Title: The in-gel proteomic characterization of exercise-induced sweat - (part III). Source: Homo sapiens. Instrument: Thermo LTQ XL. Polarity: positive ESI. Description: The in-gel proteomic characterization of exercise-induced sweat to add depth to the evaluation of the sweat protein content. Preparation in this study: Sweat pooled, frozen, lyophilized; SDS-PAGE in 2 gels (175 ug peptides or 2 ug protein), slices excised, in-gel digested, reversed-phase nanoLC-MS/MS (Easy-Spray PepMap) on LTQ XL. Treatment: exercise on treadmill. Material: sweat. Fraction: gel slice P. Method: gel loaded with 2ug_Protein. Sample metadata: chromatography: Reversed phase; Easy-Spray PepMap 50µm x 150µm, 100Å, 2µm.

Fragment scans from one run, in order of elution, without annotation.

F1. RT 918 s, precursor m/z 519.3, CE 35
msms:
  186.1: 63
  187.1: 77
  204.0: 170
  214.7: 44
  287.1: 145
  305.3: 999
  316.2: 73
  355.2: 91
  373.3: 96
  403.3: 45
  466.2: 46
  475.5: 196
  483.3: 231
  500.4: 73
  501.4: 675
  509.8: 42
  510.6: 43

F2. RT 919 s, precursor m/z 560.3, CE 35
msms:
  241.2: 60
  275.2: 999
  286.2: 79
  301.2: 158
  312.1: 217
  333.3: 56
  351.1: 73
  368.2: 283
  369.2: 149
  372.2: 72
  386.3: 383
  390.3: 382
  396.3: 160
  413.5: 136
  414.3: 309
  432.3: 73
  467.1: 52
  487.7: 65
  502.7: 88
  503.5: 75
  515.1: 58
  516.3: 72
  523.4: 406
  524.4: 234
  525.3: 390
  536.2: 56
  538.1: 72
  539.1: 81
  540.3: 60
  541.3: 206
  542.4: 975
  543.5: 54
  545.7: 60
  549.9: 71
  550.7: 229
  551.6: 211

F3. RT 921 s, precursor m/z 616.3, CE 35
msms:
  442.4: 42
  536.4: 136
  556.4: 999
  574.6: 106
  596.5: 151
  598.5: 50
  599.4: 49

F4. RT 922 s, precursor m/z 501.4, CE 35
msms:
  147.2: 82
  199.2: 85
  222.1: 48
  227.1: 126
  239.2: 44
  240.2: 51
  242.2: 189
  257.2: 568
  258.2: 56
  275.2: 999
  355.3: 244
  373.3: 254
  388.3: 233
  465.4: 102
  466.4: 76
  482.8: 63
  483.5: 278

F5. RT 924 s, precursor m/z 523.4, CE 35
msms:
  267.1: 119
  377.3: 353
  395.3: 999

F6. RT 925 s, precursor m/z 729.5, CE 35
msms:
  299.3: 54
  356.3: 52
  370.3: 47
  374.3: 54
  398.1: 43
  413.5: 69
  427.3: 41
  431.3: 203
  498.4: 71
  508.5: 69
  526.4: 473
  530.4: 256
  565.4: 81
  583.4: 260
  601.4: 999
  693.5: 58
  711.5: 843
  712.6: 67

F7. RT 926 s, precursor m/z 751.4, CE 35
msms:
  623.4: 999
  733.5: 47

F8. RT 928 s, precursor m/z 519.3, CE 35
msms:
  186.1: 61
  187.1: 73
  204.1: 177
  215.1: 55
  269.1: 52
  287.2: 130
  305.2: 999
  316.3: 67
  355.3: 75
  373.3: 94
  418.2: 44
  439.2: 41
  457.4: 56
  466.3: 47
  475.3: 209
  483.3: 198
  500.4: 77
  501.4: 619

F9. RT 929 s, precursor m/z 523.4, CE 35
msms:
  267.2: 112
  377.3: 350
  395.3: 999

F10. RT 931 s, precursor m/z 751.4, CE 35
msms:
  623.4: 999
  733.5: 47

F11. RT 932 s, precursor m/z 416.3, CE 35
msms:
  129.0: 768
  130.0: 406
  147.1: 999
  171.0: 114
  183.2: 91
  225.1: 322
  228.1: 336
  246.2: 823
  252.2: 74
  270.1: 196
  288.2: 45
  303.2: 847
  327.0: 107
  328.0: 361
  380.2: 99
  381.3: 119
  397.8: 182
  398.4: 554
  399.3: 47
  407.1: 63
  407.9: 46

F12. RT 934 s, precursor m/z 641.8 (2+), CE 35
msms:
  533.3: 169
  600.8: 44
  601.4: 78
  609.1: 45
  610.0: 999
  623.5: 62
  624.3: 43
  632.8: 95
  633.6: 59
  750.4: 63
  1008.5: 49
  1136.6: 49

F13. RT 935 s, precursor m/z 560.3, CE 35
msms:
  218.2: 45
  240.1: 56
  241.1: 48
  244.0: 50
  275.3: 999
  286.1: 109
  301.1: 247
  311.3: 99
  312.2: 238
  351.1: 52
  368.1: 313
  369.2: 183
  372.3: 63
  373.3: 51
  386.2: 348
  390.2: 459
  396.1: 161
  413.2: 81
  414.3: 347
  432.0: 72
  480.5: 56
  496.7: 67
  498.5: 46
  499.5: 69
  502.4: 42
  503.3: 54
  523.5: 203
  524.5: 194
  525.5: 420
  539.4: 63
  540.6: 44
  541.9: 422
  542.5: 480
  543.4: 81
  550.5: 223
  551.5: 182

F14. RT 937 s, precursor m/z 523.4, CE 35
msms:
  267.2: 115
  377.4: 349
  395.3: 999

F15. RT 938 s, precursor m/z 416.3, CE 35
msms:
  129.1: 779
  130.1: 408
  147.2: 999
  171.1: 113
  183.2: 120
  225.1: 379
  228.2: 320
  246.2: 806
  252.2: 76
  270.3: 110
  285.1: 47
  288.3: 70
  303.2: 848
  327.1: 101
  328.1: 318
  344.8: 43
  380.3: 105
  381.4: 91
  397.6: 93
  398.3: 616
  399.3: 72
  406.8: 43

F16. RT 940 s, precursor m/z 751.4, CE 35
msms:
  623.4: 999
  733.6: 42

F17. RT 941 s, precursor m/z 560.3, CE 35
msms:
  240.2: 52
  241.1: 50
  244.1: 47
  275.2: 999
  286.0: 123
  294.1: 46
  301.1: 235
  311.3: 48
  312.1: 247
  339.1: 52
  351.2: 65
  368.1: 300
  369.1: 171
  372.3: 60
  385.5: 47
  386.3: 263
  389.7: 50
  390.3: 334
  396.1: 185
  413.7: 126
  414.3: 287
  432.2: 51
  480.3: 53
  496.6: 51
  499.4: 119
  523.6: 153
  524.6: 166
  525.5: 331
  537.6: 45
  539.2: 65
  541.6: 206
  542.4: 660
  543.4: 59
  550.3: 58
  551.0: 130
  551.9: 76

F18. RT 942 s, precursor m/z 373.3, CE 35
msms:
  129.1: 305
  130.0: 279
  147.0: 999
  199.1: 154
  227.2: 156
  242.2: 51
  260.1: 397
  300.1: 44
  338.3: 76
  355.1: 234
  356.2: 48
  357.2: 153
  363.6: 48
  364.4: 63

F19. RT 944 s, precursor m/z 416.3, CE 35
msms:
  129.1: 764
  130.1: 407
  147.1: 999
  171.1: 118
  183.1: 105
  225.2: 417
  228.1: 365
  229.1: 45
  246.2: 856
  252.2: 113
  269.6: 47
  270.3: 133
  285.3: 45
  288.3: 61
  303.3: 916
  327.1: 86
  328.0: 227
  380.3: 92
  381.3: 98
  397.7: 140
  398.4: 573
  399.2: 58
  407.1: 61

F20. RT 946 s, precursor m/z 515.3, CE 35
msms:
  158.2: 83
  175.1: 543
  208.1: 41
  214.1: 85
  225.2: 141
  242.1: 525
  257.2: 751
  271.2: 137
  274.2: 191
  323.3: 46
  324.2: 51
  325.2: 98
  341.2: 236
  367.2: 165
  368.2: 119
  370.3: 45
  382.3: 67
  385.4: 122
  402.3: 75
  416.2: 560
  420.4: 43
  424.4: 225
  463.4: 74
  473.5: 46
  480.3: 565
  481.3: 675
  496.8: 61
  497.6: 535
  498.4: 999
  505.9: 53
  506.7: 51

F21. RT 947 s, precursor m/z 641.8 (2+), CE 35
msms:
  533.3: 154
  601.3: 115
  609.9: 999
  623.6: 55
  633.1: 154
  750.4: 57

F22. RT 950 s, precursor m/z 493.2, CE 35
msms:
  157.1: 44
  220.1: 82
  248.1: 374
  256.1: 63
  271.1: 239
  272.2: 146
  289.2: 323
  329.1: 133
  330.1: 40
  347.2: 448
  359.2: 46
  365.2: 999
  376.2: 58
  384.3: 242
  394.2: 52
  402.3: 41
  458.2: 45
  474.5: 77
  475.3: 278
  476.3: 190
  484.0: 77

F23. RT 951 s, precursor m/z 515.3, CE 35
msms:
  158.2: 81
  175.1: 537
  208.0: 61
  214.1: 65
  224.6: 47
  225.2: 118
  242.2: 479
  257.1: 746
  271.1: 101
  274.2: 180
  324.3: 52
  325.2: 79
  341.2: 212
  367.2: 128
  368.2: 114
  382.3: 71
  384.7: 42
  385.4: 95
  402.4: 58
  416.2: 337
  420.3: 51
  424.4: 137
  463.4: 66
  469.3: 45
  473.4: 60
  480.3: 558
  481.4: 688
  496.8: 68
  497.6: 428
  498.4: 999
  506.1: 45

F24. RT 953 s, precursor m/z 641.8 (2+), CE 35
msms:
  533.4: 137
  601.3: 141
  609.1: 40
  610.0: 999
  623.4: 66
  632.8: 76
  633.6: 64
  750.5: 51
  1008.6: 58
  1136.6: 45

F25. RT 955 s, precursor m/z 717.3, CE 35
msms:
  232.2: 75
  596.5: 80
  618.4: 81
  656.4: 280
  657.4: 75
  681.5: 183
  698.7: 149
  699.5: 999
  700.5: 889

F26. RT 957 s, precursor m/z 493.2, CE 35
msms:
  157.0: 42
  220.1: 93
  230.1: 43
  248.0: 411
  256.2: 47
  271.2: 241
  272.2: 167
  289.2: 368
  329.2: 93
  347.2: 459
  359.2: 42
  365.2: 999
  376.2: 45
  384.3: 211
  394.2: 58
  402.4: 53
  458.3: 63
  475.2: 326
  476.3: 187
  484.5: 89

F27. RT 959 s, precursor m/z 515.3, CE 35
msms:
  158.1: 101
  175.1: 533
  208.2: 49
  214.1: 69
  225.0: 203
  242.1: 504
  257.1: 785
  271.2: 117
  274.2: 214
  324.3: 67
  325.2: 72
  341.2: 202
  367.3: 136
  368.2: 122
  382.3: 82
  385.3: 105
  402.3: 68
  416.2: 250
  420.4: 43
  424.3: 103
  463.4: 61
  473.4: 50
  480.4: 538
  481.4: 703
  496.7: 46
  497.6: 409
  498.5: 999

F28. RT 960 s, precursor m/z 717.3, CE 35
msms:
  232.1: 77
  596.4: 82
  618.5: 75
  656.4: 249
  657.4: 74
  681.5: 133
  698.8: 128
  699.5: 999
  700.5: 892

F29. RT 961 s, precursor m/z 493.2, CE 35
msms:
  157.0: 48
  220.1: 94
  248.0: 421
  256.2: 53
  271.2: 264
  272.2: 168
  289.2: 391
  329.2: 123
  347.2: 457
  359.2: 51
  365.1: 999
  376.2: 60
  384.4: 231
  394.2: 56
  402.3: 44
  458.3: 59
  474.4: 51
  475.3: 355
  476.3: 178
  484.2: 49

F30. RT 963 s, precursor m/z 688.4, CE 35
msms:
  240.6: 47
  257.2: 119
  275.2: 146
  286.2: 67
  294.3: 56
  301.1: 137
  311.6: 54
  312.2: 148
  339.0: 45
  350.3: 55
  351.2: 69
  368.2: 300
  369.1: 80
  385.8: 121
  386.5: 183
  396.3: 149
  403.3: 576
  414.2: 504
  476.4: 53
  518.4: 181
  524.5: 99
  542.4: 251
  560.5: 496
  616.5: 45
  626.6: 46
  631.5: 63
  635.6: 55
  639.2: 78
  643.6: 54
  652.4: 134
  653.6: 175
  656.3: 49
  669.7: 267
  670.5: 999
  671.5: 133
  678.8: 65

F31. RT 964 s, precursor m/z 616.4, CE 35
msms:
  536.3: 128
  556.4: 999
  574.4: 146
  596.4: 168
  597.4: 43
  598.4: 55
  599.5: 48

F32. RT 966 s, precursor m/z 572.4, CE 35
msms:
  175.1: 414
  228.1: 57
  243.2: 57
  271.2: 65
  286.2: 97
  303.3: 43
  385.4: 45
  415.4: 58
  416.5: 62
  459.5: 41
  494.4: 81
  512.4: 108
  519.4: 168
  520.4: 163
  536.5: 82
  537.5: 125
  538.6: 140
  554.5: 364
  555.5: 999

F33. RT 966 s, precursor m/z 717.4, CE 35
msms:
  232.2: 63
  596.4: 63
  618.4: 53
  656.3: 165
  657.4: 76
  681.4: 135
  699.4: 999
  700.4: 854

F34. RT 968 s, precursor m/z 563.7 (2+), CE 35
msms:
  258.2: 45
  262.1: 69
  275.2: 59
  359.2: 42
  377.2: 57
  475.3: 243
  505.3: 42
  509.4: 141
  519.3: 298
  520.3: 46
  522.8: 91
  523.5: 49
  531.9: 272
  533.2: 48
  537.8: 64
  540.7: 54
  541.5: 43
  543.4: 51
  545.1: 148
  546.2: 266
  547.2: 66
  553.9: 95
  554.9: 999
  622.5: 143
  635.2: 67
  652.3: 46
  750.5: 122
  817.3: 40
  834.4: 51
  852.5: 41
  865.5: 428
  866.6: 43
  980.4: 102

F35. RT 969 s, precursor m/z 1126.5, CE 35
msms:
  750.4: 42
  1044.5: 52
  1045.5: 185
  1062.6: 999
  1108.5: 136
  1109.6: 319

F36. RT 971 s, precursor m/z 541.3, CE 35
msms:
  369.2: 220
  413.3: 999
  497.4: 138
  523.3: 111
  531.4: 48
  532.3: 58

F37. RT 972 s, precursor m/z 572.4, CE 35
msms:
  175.1: 404
  228.1: 52
  243.1: 56
  271.2: 60
  286.2: 92
  385.4: 40
  415.4: 52
  416.4: 62
  494.4: 75
  512.6: 74
  519.4: 157
  520.4: 160
  536.4: 73
  537.4: 107
  538.5: 152
  554.5: 329
  555.5: 999

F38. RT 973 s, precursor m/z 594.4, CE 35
msms:
  310.3: 122
  420.4: 105
  438.4: 507
  533.5: 48
  534.5: 527
  541.3: 42
  576.5: 999
  577.6: 51

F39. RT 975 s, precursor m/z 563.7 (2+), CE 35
msms:
  258.2: 47
  262.1: 83
  275.2: 60
  359.1: 42
  377.2: 54
  475.4: 201
  505.4: 44
  509.3: 123
  510.0: 41
  519.3: 232
  520.4: 41
  523.1: 132
  531.8: 203
  532.6: 82
  538.0: 43
  540.8: 60
  545.1: 103
  546.3: 311
  554.8: 999
  555.5: 172
  622.4: 143
  635.2: 57
  652.2: 51
  733.5: 49
  750.4: 137
  817.3: 43
  834.4: 47
  852.4: 55
  865.5: 485
  866.5: 87
  962.4: 51
  963.4: 40
  980.4: 106
  981.4: 43

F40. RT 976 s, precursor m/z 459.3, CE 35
msms:
  157.1: 48
  158.0: 69
  175.1: 999
  243.2: 72
  250.1: 42
  252.2: 40
  286.2: 152
  302.2: 42
  303.2: 61
  399.3: 58
  406.3: 143
  407.3: 101
  423.3: 90
  424.3: 513
  425.3: 122
  440.6: 54
  441.5: 271
  442.4: 713
  450.4: 47
